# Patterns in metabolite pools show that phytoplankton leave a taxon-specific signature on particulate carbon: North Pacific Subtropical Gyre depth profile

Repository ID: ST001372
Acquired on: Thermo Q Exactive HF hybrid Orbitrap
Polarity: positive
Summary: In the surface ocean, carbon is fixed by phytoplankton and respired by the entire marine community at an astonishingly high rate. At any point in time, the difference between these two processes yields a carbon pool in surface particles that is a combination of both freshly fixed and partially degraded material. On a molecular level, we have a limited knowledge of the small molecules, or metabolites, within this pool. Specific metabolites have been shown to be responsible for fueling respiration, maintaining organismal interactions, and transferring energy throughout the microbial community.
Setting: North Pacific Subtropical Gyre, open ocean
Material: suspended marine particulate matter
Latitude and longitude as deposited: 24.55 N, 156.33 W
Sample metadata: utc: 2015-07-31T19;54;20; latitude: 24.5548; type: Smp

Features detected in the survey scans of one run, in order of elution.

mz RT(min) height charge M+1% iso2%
143.143 0.02 8.9e4 - - -
148.039 0.02 6.4e4 - - -
116.071 0.02 5.0e4 - - -
149.096 0.02 4.9e4 - - -
140.082 0.02 4.8e4 - - -
214.900 0.02 1.3e5 - - -
97.102 0.02 1.1e5 - - -
125.024 0.02 9.5e4 - - -
157.122 0.02 6.1e4 - - -
150.045 0.02 4.9e4 - - -
185.190 0.02 4.8e4 - - -
119.086 0.03 2.9e5 - - -
121.065 0.03 2.3e5 - - -
133.068 0.03 1.5e5 - - -
186.022 0.03 1.3e5 - - -
135.117 0.03 1.3e5 - - -
213.283 0.03 1.3e5 - - -
159.027 0.03 1.3e5 - - -
121.101 0.03 1.2e5 - - -
115.073 0.03 6.2e4 - - -
214.134 0.03 4.2e4 - - -
183.175 0.03 5.3e4 - - -
103.076 0.04 2.2e5 - - -
163.112 0.04 1.2e5 - - -
105.070 0.04 1.1e5 - - -
213.797 0.04 5.5e4 - - -
165.091 0.04 4.8e4 - - -
241.253 0.04 4.4e4 - - -
218.089 0.04 3.9e4 - - -
163.097 0.04 3.2e5 - - -
298.082 0.04 2.9e5 - - -
135.081 0.04 2.1e5 1 6 -
117.091 0.04 1.9e5 - - -
118.069 0.04 1.8e5 - - -
283.263 0.04 1.3e5 - - -
123.044 0.04 1.2e5 - - -
298.086 0.04 1.1e5 - - -
121.029 0.04 7.9e4 - - -
145.122 0.04 7.8e4 - - -
227.237 0.04 5.7e4 - - -
